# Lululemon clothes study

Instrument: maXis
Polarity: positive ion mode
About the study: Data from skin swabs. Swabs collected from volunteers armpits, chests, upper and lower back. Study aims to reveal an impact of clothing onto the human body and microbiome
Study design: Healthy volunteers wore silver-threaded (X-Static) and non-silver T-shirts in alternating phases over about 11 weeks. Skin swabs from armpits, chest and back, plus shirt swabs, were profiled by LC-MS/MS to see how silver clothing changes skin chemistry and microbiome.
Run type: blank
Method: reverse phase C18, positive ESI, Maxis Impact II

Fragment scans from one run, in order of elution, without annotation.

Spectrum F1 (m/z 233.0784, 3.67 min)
233.0766 100, 230.8208 7, 217.1041 14, 217.0688 17, 213.9262 15, 193.0364 12, 156.9959 15, 137.9887 16, 123.0427 16, 101.0612 15.

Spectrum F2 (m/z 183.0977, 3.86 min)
183.0980 100, 177.9854 20, 166.1226 18, 166.0944 18, 160.9631 22, 159.9703 32, 159.9414 20, 114.9623 22, 92.0559 17, 85.0687 24.

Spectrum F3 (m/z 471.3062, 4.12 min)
471.3006 100, 450.4802 20, 424.3024 20, 332.1462 26, 324.9737 21, 317.9611 20, 280.0324 18, 168.1204 21, 103.0960 26, 102.0913 67.

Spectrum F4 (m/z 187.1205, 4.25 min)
187.1207 100, 171.1527 6, 170.1096 5, 163.1181 5, 151.0792 4, 127.1095 5, 127.0646 5, 109.0947 7.

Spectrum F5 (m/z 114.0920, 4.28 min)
114.0904 100, 114.0545 15.

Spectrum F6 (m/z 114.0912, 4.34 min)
114.1121 25, 114.0920 100, 114.0568 20.

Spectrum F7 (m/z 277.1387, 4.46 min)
277.1401 100, 259.0940 13, 236.9577 12, 215.0521 10, 201.0394 15, 184.2164 10.

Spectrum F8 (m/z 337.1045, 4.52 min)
337.1087 100, 335.1906 24, 319.1097 15, 306.9125 15, 295.0283 11, 276.0481 11, 274.9474 11, 239.1207 15, 133.0647 11.

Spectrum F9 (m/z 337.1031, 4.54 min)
337.1049 100, 335.2424 10, 320.0886 10, 287.9021 16, 256.0837 18, 201.0930 18, 165.1284 10.

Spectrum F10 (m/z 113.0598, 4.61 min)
113.0719 100.

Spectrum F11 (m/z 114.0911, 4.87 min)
114.1289 16, 114.0912 100.

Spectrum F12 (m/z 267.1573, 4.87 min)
267.1535 100, 265.1394 21, 249.1454 23, 244.0138 21, 233.0375 24, 232.9311 18, 218.9033 21, 179.0097 12, 178.0491 15, 97.0633 28.

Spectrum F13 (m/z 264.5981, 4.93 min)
263.0878 18, 253.0948 48, 244.2101 19, 244.0856 31, 237.0107 15, 229.1325 15, 167.0223 20, 134.0712 27, 133.0656 100, 132.9589 17.

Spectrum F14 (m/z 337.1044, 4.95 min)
337.1037 100, 335.2278 30, 319.2803 17, 223.0867 17, 101.0672 21.

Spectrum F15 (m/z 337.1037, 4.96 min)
337.1070 100, 335.1801 20, 328.0289 18, 325.8827 32, 302.1338 20, 297.9529 20, 277.1076 27, 268.9732 24, 211.0666 30, 161.0995 23.

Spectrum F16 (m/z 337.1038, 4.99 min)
337.1038 100, 307.1389 15, 299.8603 13, 283.0901 12, 257.0500 18, 237.0953 15, 185.0306 15, 137.9698 24, 136.0514 15, 105.0353 20.

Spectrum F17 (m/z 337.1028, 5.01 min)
337.1041 100, 281.1025 14, 276.0938 15, 242.1259 14, 223.8871 21, 207.0639 12, 183.0167 20, 136.0768 20, 136.0515 16, 95.0821 14.

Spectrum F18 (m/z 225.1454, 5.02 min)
225.1446 100, 208.1428 29, 207.1298 26, 189.0066 26, 155.0752 28, 154.0947 25, 154.0551 25, 127.1160 25, 105.0373 28, 99.0927 31.

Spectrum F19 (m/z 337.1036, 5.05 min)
337.1037 100, 335.1762 7, 317.0490 10, 314.8791 8, 294.1356 8, 282.8889 8, 281.0563 12, 277.1306 11, 138.0563 8, 101.0630 10.

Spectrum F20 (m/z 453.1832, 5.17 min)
453.1819 100, 424.8366 24, 401.4026 30, 353.0219 22, 351.4036 21, 340.9108 24, 262.9072 31, 183.0129 20, 169.0515 34, 149.0568 23.

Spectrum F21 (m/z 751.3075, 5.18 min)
553.1622 10, 489.1622 9, 439.2049 9, 438.1992 51, 438.1550 8, 437.1939 100, 430.1771 9, 419.8109 11, 337.0990 9, 304.1348 9.

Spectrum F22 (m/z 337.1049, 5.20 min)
337.1068 100, 334.8997 20, 317.0602 20, 311.9568 20, 288.8794 26, 244.0732 19, 226.8292 25, 156.0168 25, 137.1011 25, 87.0418 21.

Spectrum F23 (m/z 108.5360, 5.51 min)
108.5378 33, 98.5143 100, 89.9685 28.

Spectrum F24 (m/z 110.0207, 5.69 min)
108.0221 74, 107.9683 26, 97.0361 100.

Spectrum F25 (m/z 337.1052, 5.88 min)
337.1052 100, 334.9182 7, 319.1596 22, 312.1436 17, 270.9795 14, 265.1400 25, 239.0777 20, 221.1133 18.

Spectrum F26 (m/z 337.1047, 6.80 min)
337.1056 100, 335.1944 21, 322.1579 9, 300.8022 16, 283.1334 16, 226.9998 4, 198.8762 14, 156.8834 18, 126.1344 19.

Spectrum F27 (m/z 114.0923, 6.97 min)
114.0920 100, 114.0699 32, 113.0745 20.

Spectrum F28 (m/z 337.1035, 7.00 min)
337.1061 100, 335.2345 13, 331.2356 15, 319.2299 16, 319.0592 20, 301.9742 23, 286.0697 21, 222.0939 32, 221.0830 17, 140.9541 21.

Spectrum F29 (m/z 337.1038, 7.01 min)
337.1001 100, 332.8767 11, 321.1622 14, 319.2236 18, 274.8847 15, 260.8093 14, 224.0874 21, 210.2056 27, 178.0522 21, 169.0438 22.

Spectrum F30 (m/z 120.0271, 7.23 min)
117.8996 49, 110.0158 100.

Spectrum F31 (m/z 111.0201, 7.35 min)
111.0167 66, 100.0168 100, 98.9621 82, 97.9444 64.

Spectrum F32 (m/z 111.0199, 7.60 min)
111.0229 98, 109.0200 100, 100.0128 83, 97.0320 73, 77.9242 15.

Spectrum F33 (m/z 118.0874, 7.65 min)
118.0875 100, 118.0556 17.

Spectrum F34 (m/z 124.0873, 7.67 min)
124.0871 100, 123.0868 37.

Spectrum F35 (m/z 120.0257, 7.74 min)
115.9596 19, 109.2403 10, 108.5188 100.

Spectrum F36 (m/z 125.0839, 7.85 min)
125.0843 22, 125.0763 30, 124.9654 10, 124.0859 100.

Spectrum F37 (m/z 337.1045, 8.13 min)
337.1075 100, 335.1860 29, 279.1543 22, 270.8554 16, 218.8746 19, 184.8931 15, 89.0583 18.

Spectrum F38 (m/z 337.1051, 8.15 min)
337.1069 100, 302.3737 9, 292.9528 16, 278.0807 16.

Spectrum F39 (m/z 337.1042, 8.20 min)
337.1050 100, 335.1959 27, 321.1866 10, 319.2872 18, 306.0998 25, 241.0242 16, 226.1158 17, 157.0831 20.

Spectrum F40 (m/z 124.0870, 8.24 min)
124.1206 8, 124.0865 100, 124.0341 7, 123.0917 18.

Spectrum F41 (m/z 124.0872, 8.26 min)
124.0868 100, 124.0672 13, 124.0389 32, 124.0140 12, 123.9556 14, 123.0947 21.

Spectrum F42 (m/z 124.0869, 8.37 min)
124.1398 17, 124.0848 100, 124.0367 22, 123.9546 22, 123.0887 22.

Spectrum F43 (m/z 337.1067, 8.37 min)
337.1056 100, 321.3165 39, 321.1835 22, 282.2802 20, 223.1998 20, 222.1300 24, 198.1864 27, 165.1694 19, 97.1028 20, 93.0734 19.

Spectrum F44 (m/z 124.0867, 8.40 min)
124.0869 100, 124.0398 8, 124.0144 9, 123.1178 10, 123.0913 16.

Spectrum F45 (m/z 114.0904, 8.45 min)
114.0923 100, 114.0774 31.

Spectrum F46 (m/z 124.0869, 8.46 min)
124.0865 100, 82.0651 11.

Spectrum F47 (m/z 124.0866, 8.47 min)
124.0872 100, 124.0714 24, 124.0362 10, 123.0936 8.

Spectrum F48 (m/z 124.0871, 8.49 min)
124.0869 100, 90.0719 8.

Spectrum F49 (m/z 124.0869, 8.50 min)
124.1163 24, 124.0868 100, 124.0667 24, 124.0321 12, 123.0926 34.

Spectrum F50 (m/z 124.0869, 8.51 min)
124.1075 5, 124.0866 100, 124.0165 2, 123.0890 24.

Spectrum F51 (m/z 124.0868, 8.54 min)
124.0875 100, 81.1943 3.

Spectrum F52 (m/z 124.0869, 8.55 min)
124.1141 18, 124.0881 100, 124.0351 20, 123.9611 18.

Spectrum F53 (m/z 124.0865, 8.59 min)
124.0887 100, 107.0618 10.

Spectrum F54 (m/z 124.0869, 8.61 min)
124.1233 8, 124.0865 100, 124.0381 8, 123.0916 13.

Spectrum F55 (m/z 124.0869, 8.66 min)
124.1252 4, 124.0877 100, 124.0453 10, 124.0209 8, 123.0912 6.

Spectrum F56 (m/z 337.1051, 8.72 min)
337.1057 100, 335.2717 14, 335.1878 14, 335.1514 16, 327.8417 15, 321.3120 10, 299.1610 14, 276.8659 12, 224.0873 13, 163.0723 13.

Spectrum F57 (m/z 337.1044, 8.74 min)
337.1048 100, 313.0281 11, 185.0964 16, 170.1542 13.

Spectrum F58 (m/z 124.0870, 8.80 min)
124.0870 100, 97.9228 4.

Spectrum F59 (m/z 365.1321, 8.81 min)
365.1360 100, 363.1851 19, 334.3317 18, 233.1717 36, 205.0320 20.

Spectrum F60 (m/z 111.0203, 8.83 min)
108.9636 70, 100.0088 100.

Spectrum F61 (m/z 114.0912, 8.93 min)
114.0914 100.

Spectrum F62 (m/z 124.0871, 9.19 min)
124.1231 6, 124.0858 100, 123.0915 14.

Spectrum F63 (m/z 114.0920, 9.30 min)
114.2864 12, 114.0919 100, 114.0664 21.

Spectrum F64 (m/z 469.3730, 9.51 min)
469.3768 100, 467.3848 26, 451.3241 17, 414.0707 24, 325.1621 23, 287.1771 17, 217.1402 30, 173.1785 19, 173.1549 30, 136.0776 27.

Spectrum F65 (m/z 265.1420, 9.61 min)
265.1404 100, 249.1426 21, 248.1857 21, 247.1859 28, 222.1337 25, 214.1863 32, 206.1519 23, 134.0986 21, 127.1099 28, 117.0692 29.

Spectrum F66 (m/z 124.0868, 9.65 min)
124.0868 100, 123.9638 5, 123.0920 11, 123.0732 7.

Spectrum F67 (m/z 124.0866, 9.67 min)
124.1097 6, 124.0867 100, 123.9665 5, 123.0903 12.

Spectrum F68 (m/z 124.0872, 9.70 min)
124.0871 100, 124.0381 6, 124.0140 7, 123.9644 9, 123.0956 13, 123.0696 6.

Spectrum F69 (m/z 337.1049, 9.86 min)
337.1058 100, 319.2814 11, 317.2028 8, 299.1237 12, 295.0425 9, 281.1309 10, 279.1144 7, 242.9457 8, 221.0662 8, 80.9416 7.

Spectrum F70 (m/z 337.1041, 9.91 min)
337.1076 100, 335.2118 16, 333.6588 5, 319.2917 5, 319.2134 8, 242.8494 6, 115.1164 11, 101.0594 13.

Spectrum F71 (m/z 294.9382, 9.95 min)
288.1325 17, 254.3058 16, 226.9536 100, 195.1009 18, 158.9649 32, 131.1148 26, 111.0526 21, 90.9776 21, 88.9812 24, 83.0532 5.

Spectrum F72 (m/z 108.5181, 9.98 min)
106.0134 45, 100.0113 42, 98.0126 100, 96.0031 54, 89.9606 63, 89.8870 38, 88.0051 57, 79.0181 98, 79.0021 45, 74.9420 48.

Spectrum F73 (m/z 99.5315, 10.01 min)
97.9913 47, 97.9519 63, 97.1238 54, 97.0297 100, 97.0042 84, 96.0103 86, 88.0270 63, 88.0038 74, 79.0185 79.

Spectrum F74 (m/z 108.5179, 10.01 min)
101.0047 54, 98.0114 100, 87.0024 79.
